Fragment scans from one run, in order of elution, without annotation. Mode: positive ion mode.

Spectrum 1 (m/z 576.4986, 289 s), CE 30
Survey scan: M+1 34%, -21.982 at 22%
{"mass_to_charge": [62.0554, 64.0573, 67.0542, 69.0699, 71.0855, 79.0542, 81.0698, 83.0855, 85.1011, 91.0540, 93.0698, 95.0854, 97.1011, 105.0698, 107.0855, 109.1011, 119.0855, 121.1011, 123.1168, 133.1012, 135.1169, 137.1324, 147.1171, 149.1325, 245.2262, 261.2212, 262.2529, 263.2323, 280.2634, 298.2738, 316.2849, 320.2594, 540.4772, 558.4881, 559.4905, 576.5052],
 "abundance": [5, 3, 24, 13, 13, 9, 34, 14, 8, 5, 12, 36, 8, 4, 9, 19, 6, 12, 9, 8, 8, 5, 6, 5, 5, 4, 28, 6, 31, 32, 14, 5, 14, 100, 22, 92]}

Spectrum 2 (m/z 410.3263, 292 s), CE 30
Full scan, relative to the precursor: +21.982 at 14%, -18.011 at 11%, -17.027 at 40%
{"mass_to_charge": [67.0543, 69.0699, 81.0699, 83.0855, 86.0964, 87.0998, 93.0699, 95.0854, 105.0697, 107.0854, 109.1011, 119.0851, 121.1011, 123.1169, 132.1019, 133.1013, 135.1163, 137.0601, 145.1011, 147.1168, 149.1331, 157.1010, 159.1174, 161.1327, 163.1483, 171.1165, 173.1325, 185.1329, 187.1487, 227.1804, 261.2207, 279.2305, 364.3212, 365.3254, 392.3165, 410.3244],
 "abundance": [5, 8, 9, 3, 100, 3, 5, 11, 4, 5, 7, 4, 6, 3, 50, 5, 6, 3, 4, 5, 4, 3, 4, 4, 3, 3, 3, 3, 4, 3, 4, 5, 31, 4, 5, 7]}

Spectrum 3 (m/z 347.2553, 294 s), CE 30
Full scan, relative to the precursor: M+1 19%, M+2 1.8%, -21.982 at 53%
{"mass_to_charge": [81.0697, 86.0964, 87.0441, 88.1122, 95.0853, 109.1012, 121.1010, 122.0964, 135.0808, 177.1277, 284.2944, 347.2556],
 "abundance": [1, 1, 1, 1, 1, 1, 1, 1, 1, 1, 1, 100]}

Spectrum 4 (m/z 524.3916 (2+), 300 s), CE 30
{"mass_to_charge": [111.0807, 117.0914, 119.0858, 121.1011, 123.0808, 123.1169, 133.1014, 135.0807, 135.1169, 137.0964, 147.1168, 149.0963, 149.1322, 151.1121, 153.0914, 161.1327, 163.1480, 173.1328, 191.1433, 209.1538, 225.1723, 227.1287, 232.1705, 250.1805, 252.1966, 268.1911, 270.1704, 270.2053, 280.2641, 298.2740, 316.2845, 348.3279, 488.4106, 505.4095, 506.4222, 507.4229],
 "abundance": [7, 16, 10, 27, 11, 8, 20, 13, 14, 16, 14, 12, 20, 9, 13, 8, 25, 26, 55, 100, 9, 8, 9, 20, 17, 30, 9, 39, 20, 36, 40, 11, 12, 12, 37, 8]}

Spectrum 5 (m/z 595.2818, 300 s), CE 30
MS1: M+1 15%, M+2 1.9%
{"mass_to_charge": [66.0280, 66.0330, 448.2189, 460.2226, 461.2286, 462.2346, 463.2400, 474.2379, 493.2564, 506.2245, 507.2269, 533.2555, 534.2576, 535.2603, 536.2631, 565.2384, 566.2855, 595.2806],
 "abundance": [2, 7, 1, 2, 5, 4, 1, 1, 1, 3, 1, 3, 33, 15, 1, 2, 2, 100]}

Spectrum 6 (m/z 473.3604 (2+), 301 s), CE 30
{"mass_to_charge": [99.0803, 105.0698, 107.0855, 109.1013, 111.0809, 119.0855, 121.1012, 123.0803, 123.1170, 133.1012, 135.1169, 137.0965, 137.1326, 145.1012, 147.1169, 149.1325, 159.1175, 161.1325, 162.1370, 163.1483, 171.1179, 173.1330, 175.1481, 179.1431, 185.1333, 241.1951, 257.1909, 259.2057, 275.2008, 277.2162, 278.2198, 382.2726, 437.3417, 455.3526, 456.3550, 473.3629],
 "abundance": [5, 16, 17, 14, 5, 37, 27, 9, 4, 29, 35, 8, 19, 6, 13, 14, 6, 82, 4, 7, 4, 4, 6, 29, 4, 10, 4, 34, 9, 67, 8, 7, 12, 42, 9, 100]}

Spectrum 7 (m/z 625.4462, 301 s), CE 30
{"mass_to_charge": [161.1331, 420.2311, 421.2379, 451.2134, 452.2217, 465.2284, 466.2349, 479.2441, 480.2497, 492.2262, 493.2606, 494.2693, 503.2466, 504.2491, 509.2221, 521.2548, 522.2639, 523.2312, 537.2514, 538.2571, 539.2590, 547.2364, 548.2337, 549.2444, 550.2596, 551.2668, 552.2726, 553.2769, 553.3817, 565.2680, 566.2656, 581.2762, 593.2646, 607.2608, 607.4381, 608.2577],
 "abundance": [5, 8, 8, 19, 5, 38, 22, 36, 18, 11, 39, 19, 23, 7, 5, 39, 7, 18, 27, 96, 24, 13, 6, 5, 5, 21, 95, 24, 5, 100, 38, 25, 7, 18, 10, 7]}

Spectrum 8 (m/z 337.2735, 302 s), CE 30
{"mass_to_charge": [55.0543, 57.0699, 67.0541, 69.0700, 71.0857, 79.0544, 81.0697, 83.0858, 91.0542, 93.0697, 95.0855, 97.1013, 99.0804, 105.0699, 107.0858, 109.1011, 119.0856, 121.1010, 123.1167, 131.0856, 133.1012, 135.1168, 137.1321, 147.1169, 149.1320, 151.1115, 159.1168, 161.1322, 163.1481, 173.1321, 179.1431, 243.2123, 261.2211, 277.2158, 319.2603, 337.2767],
 "abundance": [19, 15, 53, 28, 20, 17, 72, 15, 14, 33, 69, 16, 20, 16, 35, 49, 15, 38, 38, 12, 17, 39, 11, 18, 27, 17, 15, 12, 13, 15, 40, 18, 100, 70, 11, 58]}

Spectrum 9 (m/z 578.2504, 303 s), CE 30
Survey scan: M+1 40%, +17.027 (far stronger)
{"mass_to_charge": [67.0541, 69.0700, 71.0855, 81.0701, 83.0857, 95.0856, 97.1012, 109.1015, 121.1011, 123.1169, 144.1474, 324.1824, 503.2575, 519.2419],
 "abundance": [36, 47, 58, 100, 43, 93, 30, 54, 35, 30, 29, 32, 28, 45]}

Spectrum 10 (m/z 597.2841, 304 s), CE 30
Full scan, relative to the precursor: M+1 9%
{"mass_to_charge": [448.2169, 449.2209, 450.2264, 461.2274, 462.2317, 463.2356, 464.2411, 495.2639, 507.2278, 508.2292, 534.2581, 535.2607, 536.2635, 537.2661, 567.2436, 568.2935, 597.2869],
 "abundance": [2, 2, 2, 3, 5, 6, 4, 1, 2, 4, 6, 10, 42, 14, 2, 2, 100]}

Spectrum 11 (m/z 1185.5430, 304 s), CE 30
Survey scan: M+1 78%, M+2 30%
{"mass_to_charge": [533.2534, 534.2570, 593.2741, 594.2757],
 "abundance": [13, 2, 100, 19]}

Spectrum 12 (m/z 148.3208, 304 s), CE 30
{"mass_to_charge": [128.7896],
 "abundance": [100]}

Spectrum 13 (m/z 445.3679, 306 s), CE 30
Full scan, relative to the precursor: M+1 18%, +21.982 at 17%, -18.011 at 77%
{"mass_to_charge": [55.0544, 57.0698, 67.0542, 69.0699, 71.0857, 73.0468, 81.0699, 83.0854, 85.1012, 93.0700, 95.0854, 97.1012, 105.0699, 107.0856, 109.1010, 111.1166, 121.1012, 123.1170, 133.1016, 135.1171, 139.0754, 149.0451, 149.0963, 149.1326, 159.1169, 163.1117, 163.1484, 165.0910, 191.1067, 205.1229, 307.3004, 341.0149, 359.0265, 409.3460, 427.3568, 445.3733],
 "abundance": [13, 19, 7, 32, 14, 15, 25, 29, 9, 13, 26, 15, 10, 21, 18, 13, 19, 10, 7, 16, 18, 8, 9, 12, 7, 8, 8, 100, 8, 11, 7, 8, 17, 14, 42, 53]}

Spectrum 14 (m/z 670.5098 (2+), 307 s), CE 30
{"mass_to_charge": [283.2630, 284.2665, 653.4837, 670.5077],
 "abundance": [100, 10, 6, 8]}

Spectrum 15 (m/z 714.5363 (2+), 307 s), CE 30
{"mass_to_charge": [173.1539, 175.1328, 177.1126, 191.1433, 283.2633, 284.2667, 534.2644, 594.2788, 601.5165, 602.5242, 603.5382, 654.3192, 655.3141, 697.5093, 714.5334],
 "abundance": [6, 3, 2, 4, 100, 12, 2, 2, 2, 4, 4, 9, 3, 7, 17]}

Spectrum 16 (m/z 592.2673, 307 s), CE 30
{"mass_to_charge": [65.9207, 460.2249, 461.2331, 505.2202, 533.2534, 565.2810],
 "abundance": [10, 5, 6, 3, 100, 4]}

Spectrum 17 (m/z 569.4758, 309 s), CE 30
{"mass_to_charge": [67.0541, 69.0699, 81.0697, 95.0854, 109.1012, 119.0853, 121.1010, 123.1167, 133.1012, 135.1167, 497.4348, 515.4473],
 "abundance": [52, 45, 87, 91, 74, 50, 66, 52, 48, 52, 63, 100]}

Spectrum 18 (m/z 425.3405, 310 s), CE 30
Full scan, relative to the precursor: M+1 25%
{"mass_to_charge": [55.0542, 57.0698, 69.0699, 71.0857, 81.0699, 83.0855, 93.0699, 95.0855, 97.1011, 107.0854, 109.1011, 119.0859, 121.0654, 121.1010, 123.1168, 133.1019, 135.0807, 135.1166, 147.1176, 149.1319, 177.1637, 191.1793, 221.1536, 229.1608, 235.1715, 247.1693, 249.1875, 259.1699, 273.1836, 285.1867, 287.2007, 309.2209, 323.2356, 341.2485, 407.3301, 425.3453],
 "abundance": [9, 9, 20, 5, 22, 36, 12, 19, 10, 13, 15, 4, 4, 14, 6, 4, 6, 9, 4, 8, 24, 9, 5, 6, 5, 19, 5, 13, 5, 10, 53, 6, 6, 4, 22, 100]}

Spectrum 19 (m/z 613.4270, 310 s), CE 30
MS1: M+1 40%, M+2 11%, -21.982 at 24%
{"mass_to_charge": [331.1720, 613.4280],
 "abundance": [1, 100]}

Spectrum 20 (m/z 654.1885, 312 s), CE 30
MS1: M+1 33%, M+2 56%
{"mass_to_charge": [309.2786, 310.2817, 421.2383, 422.2455, 465.2285, 466.2321, 494.1526, 495.1556, 503.2434, 504.2457, 520.1325, 521.1372, 521.2868, 522.1376, 522.2961, 537.1668, 549.2850, 550.2900, 565.2802, 566.2878, 567.2909, 575.2650, 576.2670, 593.2749, 594.1686, 594.2722, 595.1716, 607.2903, 609.3090, 610.3124, 635.2867, 636.2902, 654.1828],
 "abundance": [3, 4, 3, 3, 5, 3, 21, 4, 5, 3, 9, 10, 4, 7, 3, 3, 10, 6, 2, 14, 7, 5, 3, 5, 100, 5, 20, 2, 3, 2, 14, 9, 13]}

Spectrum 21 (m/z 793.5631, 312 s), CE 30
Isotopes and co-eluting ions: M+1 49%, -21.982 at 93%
{"mass_to_charge": [792.6031, 793.5635, 793.8690, 793.9492],
 "abundance": [1, 100, 1, 1]}

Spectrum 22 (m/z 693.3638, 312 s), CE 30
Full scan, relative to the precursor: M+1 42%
{"mass_to_charge": [77.0420, 459.2169, 460.2226, 461.2328, 473.2329, 487.2464, 515.2427, 517.2596, 533.2548, 534.2571, 535.2704, 536.2739, 547.2686, 575.2685, 576.2706, 593.2745, 594.2775, 595.4721, 605.3483, 615.3362, 616.3356, 632.3278, 633.3428, 634.3452, 661.3372, 662.3412, 665.3657, 675.3495, 693.3628],
 "abundance": [5, 1, 1, 3, 2, 1, 1, 1, 8, 2, 3, 1, 1, 2, 1, 10, 2, 1, 2, 2, 1, 1, 30, 8, 3, 1, 1, 1, 100]}

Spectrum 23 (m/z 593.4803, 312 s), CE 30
{"mass_to_charge": [65.9209, 66.0324, 309.2798, 447.2141, 459.2150, 460.2259, 461.2312, 462.2382, 473.2310, 492.2531, 505.2199, 533.2545, 534.2578, 561.2505, 564.2316, 565.2810],
 "abundance": [14, 4, 2, 4, 3, 9, 11, 2, 3, 4, 8, 100, 25, 2, 4, 5]}

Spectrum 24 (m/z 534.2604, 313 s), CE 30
{"mass_to_charge": [433.1964, 434.2477, 435.2536, 447.2162, 448.2644, 461.2328, 462.2403, 463.2866, 489.2626, 506.2309, 507.2748, 517.2571, 520.2474, 534.2631],
 "abundance": [8, 11, 42, 32, 3, 10, 4, 10, 2, 23, 100, 7, 5, 6]}

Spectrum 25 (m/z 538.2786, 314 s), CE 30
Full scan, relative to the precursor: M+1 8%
{"mass_to_charge": [435.2534, 436.2591, 437.2602, 438.2623, 448.2182, 449.2216, 450.2164, 463.2388, 465.2947, 508.2303, 509.2837, 510.2848, 538.2787],
 "abundance": [1, 4, 7, 2, 2, 5, 1, 2, 2, 3, 14, 7, 100]}

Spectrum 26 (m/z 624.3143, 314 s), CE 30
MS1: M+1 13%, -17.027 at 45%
{"mass_to_charge": [448.2141, 460.2241, 461.2267, 462.2326, 463.2384, 464.2424, 475.2408, 489.2551, 507.2281, 534.2562, 535.2600, 536.2629, 549.2742, 561.2858, 562.2895, 563.2916, 564.2947, 565.2974, 577.2712, 591.2858, 594.2755, 595.2824, 596.2852, 624.3151],
 "abundance": [1, 2, 4, 7, 6, 1, 2, 1, 2, 2, 6, 2, 1, 3, 9, 54, 22, 1, 2, 2, 1, 6, 3, 100]}

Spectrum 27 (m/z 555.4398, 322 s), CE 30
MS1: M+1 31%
{"mass_to_charge": [60.0443, 67.0542, 69.0699, 79.0540, 81.0698, 83.0854, 93.0698, 95.0854, 97.1012, 105.0696, 107.0855, 109.1011, 119.0855, 121.1011, 123.1168, 131.0856, 133.1011, 135.1168, 137.1325, 145.1014, 147.1169, 149.1324, 159.1164, 161.1322, 163.1479, 173.1324, 187.1475, 262.2524, 275.2001, 276.2690, 277.2162, 279.2318, 536.5052, 537.5181, 538.4911, 555.4332],
 "abundance": [10, 54, 21, 13, 91, 18, 24, 93, 13, 10, 22, 78, 17, 32, 41, 11, 20, 24, 15, 13, 17, 17, 15, 14, 8, 12, 10, 18, 15, 9, 54, 26, 28, 14, 9, 100]}

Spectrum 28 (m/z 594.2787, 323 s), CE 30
{"mass_to_charge": [65.9166, 65.9215, 66.0281, 66.0330, 69.0706, 81.0706, 95.0857, 97.1021, 284.2948, 285.2979, 293.2852, 310.3101, 311.2986, 433.2385, 447.2147, 448.2163, 459.2196, 460.2246, 461.2317, 462.2361, 473.2321, 488.2581, 492.2529, 493.2561, 494.1521, 505.2218, 506.2208, 533.2544, 534.2578, 535.2596, 558.4870, 564.2375, 565.2535, 566.2823, 576.4959, 594.2785],
 "abundance": [1, 3, 1, 4, 1, 1, 1, 1, 10, 2, 1, 4, 2, 1, 1, 1, 1, 4, 5, 2, 1, 1, 1, 1, 4, 2, 2, 21, 25, 2, 2, 1, 1, 1, 1, 100]}

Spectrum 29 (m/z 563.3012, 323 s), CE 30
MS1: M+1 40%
{"mass_to_charge": [433.1978, 434.2512, 435.2542, 447.2158, 461.2330, 462.2371, 507.2773, 517.2593, 534.2618, 535.2933, 536.2987, 563.3010],
 "abundance": [1, 1, 3, 2, 1, 1, 1, 1, 1, 7, 1, 100]}

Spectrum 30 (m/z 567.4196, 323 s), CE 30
{"mass_to_charge": [81.0697, 93.0697, 95.0490, 95.0858, 105.0698, 107.0855, 109.1009, 119.0853, 121.1011, 133.1011, 135.1169, 145.1012, 147.1170, 157.1011, 159.1171, 171.1172, 173.1329, 175.1477, 185.1324, 187.1485, 197.1326, 209.1322, 284.2946, 285.2983, 311.2946, 312.2971, 476.3633, 567.4268],
 "abundance": [2, 2, 2, 3, 2, 3, 3, 5, 4, 5, 3, 6, 3, 3, 4, 4, 3, 3, 2, 2, 3, 3, 100, 7, 6, 4, 7, 2]}

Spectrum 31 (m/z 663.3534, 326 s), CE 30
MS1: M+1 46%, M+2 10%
{"mass_to_charge": [433.2389, 439.2030, 459.2190, 460.2247, 461.2321, 462.2350, 473.2338, 487.2500, 495.2658, 505.2207, 515.2427, 533.2542, 534.2573, 547.2677, 551.3276, 575.2782, 592.2668, 593.2742, 594.2772, 603.3322, 604.3359, 607.3893, 631.3294, 635.3593, 663.3526],
 "abundance": [1, 1, 1, 2, 3, 1, 1, 1, 2, 1, 1, 5, 1, 1, 1, 1, 2, 5, 2, 25, 7, 1, 1, 1, 100]}

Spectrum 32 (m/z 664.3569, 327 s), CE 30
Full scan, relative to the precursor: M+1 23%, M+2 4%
{"mass_to_charge": [73.9305, 433.2421, 439.2027, 447.2179, 459.2177, 460.2242, 461.2316, 462.2365, 473.2323, 474.2397, 487.2509, 488.2510, 495.2637, 505.2229, 515.2462, 516.2457, 517.2590, 533.2542, 534.2576, 535.2615, 547.2736, 551.3310, 575.2763, 576.2564, 592.2681, 593.2753, 594.2791, 603.3325, 604.3358, 605.3533, 607.3945, 631.3292, 632.3300, 635.3486, 636.3592, 664.3562],
 "abundance": [1, 1, 1, 1, 1, 3, 4, 2, 1, 1, 1, 1, 1, 1, 1, 1, 1, 8, 4, 1, 1, 1, 1, 1, 1, 11, 4, 23, 25, 3, 1, 1, 1, 1, 1, 100]}

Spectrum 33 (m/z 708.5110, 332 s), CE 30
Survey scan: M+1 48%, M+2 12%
{"mass_to_charge": [383.1405, 439.2031, 440.2068, 495.2655, 496.2691, 497.2705, 551.3283, 552.3314, 607.3906, 608.3942, 609.3973, 663.4532, 664.4567, 665.4584, 708.5083],
 "abundance": [10, 38, 8, 100, 23, 2, 61, 18, 61, 19, 2, 68, 24, 4, 3]}

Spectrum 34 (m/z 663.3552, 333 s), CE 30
{"mass_to_charge": [327.0777, 383.1408, 439.2031, 440.2066, 495.2655, 496.2688, 551.3282, 552.3318, 607.3905, 608.3942],
 "abundance": [3, 17, 44, 6, 100, 16, 62, 14, 52, 13]}

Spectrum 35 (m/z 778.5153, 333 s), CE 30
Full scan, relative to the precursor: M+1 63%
{"mass_to_charge": [116.0705, 116.1065, 117.0742, 331.2630, 439.2030, 495.2657, 496.2697, 551.3278, 607.3907, 608.3945, 663.4532, 664.4568, 667.5293],
 "abundance": [100, 5, 3, 3, 4, 9, 2, 5, 6, 3, 6, 2, 3]}

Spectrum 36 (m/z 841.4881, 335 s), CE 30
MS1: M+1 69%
{"mass_to_charge": [179.0629, 461.2342, 533.2527, 535.2691, 593.2748, 735.4619, 736.4661, 753.4741, 763.4572, 764.4598, 781.4637, 791.4518, 823.4785, 824.4813, 841.4851],
 "abundance": [2, 3, 3, 3, 5, 23, 6, 2, 21, 7, 4, 5, 100, 32, 35]}

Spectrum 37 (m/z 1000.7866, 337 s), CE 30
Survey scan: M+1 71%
{"mass_to_charge": [383.1404, 439.2032, 440.2072, 495.2655, 496.2686, 551.3281, 552.3306, 607.3903, 608.3937, 663.4528, 664.4565],
 "abundance": [8, 36, 4, 100, 15, 66, 11, 69, 12, 73, 14]}

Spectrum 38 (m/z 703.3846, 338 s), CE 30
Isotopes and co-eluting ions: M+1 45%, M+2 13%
{"mass_to_charge": [81.0697, 95.0859, 121.1011, 331.2630, 459.2176, 460.2227, 461.2317, 473.2386, 487.2456, 488.2587, 491.2402, 492.2525, 505.2223, 515.2445, 517.2288, 519.2373, 520.2457, 532.2462, 533.2543, 534.2574, 560.2413, 564.2375, 565.2739, 573.4932, 575.2665, 575.5035, 577.2438, 592.2673, 593.2739, 594.2790, 643.3630, 644.3666, 671.3588, 685.5363, 703.3848],
 "abundance": [1, 1, 1, 1, 7, 4, 2, 1, 1, 1, 1, 2, 1, 1, 1, 2, 1, 3, 24, 6, 1, 1, 1, 1, 1, 1, 1, 25, 19, 3, 6, 2, 1, 1, 100]}

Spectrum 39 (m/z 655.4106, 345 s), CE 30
{"mass_to_charge": [387.1142, 443.1770, 444.1804, 499.2392, 500.2428, 501.2464, 555.3019, 556.3051, 611.3644, 612.3679],
 "abundance": [7, 31, 6, 100, 19, 2, 50, 10, 54, 13]}

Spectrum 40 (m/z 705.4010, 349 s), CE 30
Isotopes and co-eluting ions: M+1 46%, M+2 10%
{"mass_to_charge": [81.0699, 95.0852, 165.0908, 460.2243, 461.2327, 505.2183, 533.2544, 534.2573, 549.4885, 575.2645, 575.5030, 576.5071, 592.2719, 593.2756, 594.2789, 645.3797, 646.3851, 673.3732, 705.4003],
 "abundance": [1, 1, 1, 2, 2, 1, 29, 6, 2, 1, 5, 3, 2, 49, 11, 13, 3, 1, 100]}

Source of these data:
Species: Medicago sativa (alfalfa silage)
Mass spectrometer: Thermo Orbitrap Exploris 120
This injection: material: alfalfa silage; method: positive mode; treatment: Lactiplantibacillus plantarum BX62 inoculation; sample source: BX62 Silage; factor: BX62 inoculation; chromatography: Reversed phase; Phenomenex Kinetex HILIC (50 x 2.1 mm, 2.6 μm)
Data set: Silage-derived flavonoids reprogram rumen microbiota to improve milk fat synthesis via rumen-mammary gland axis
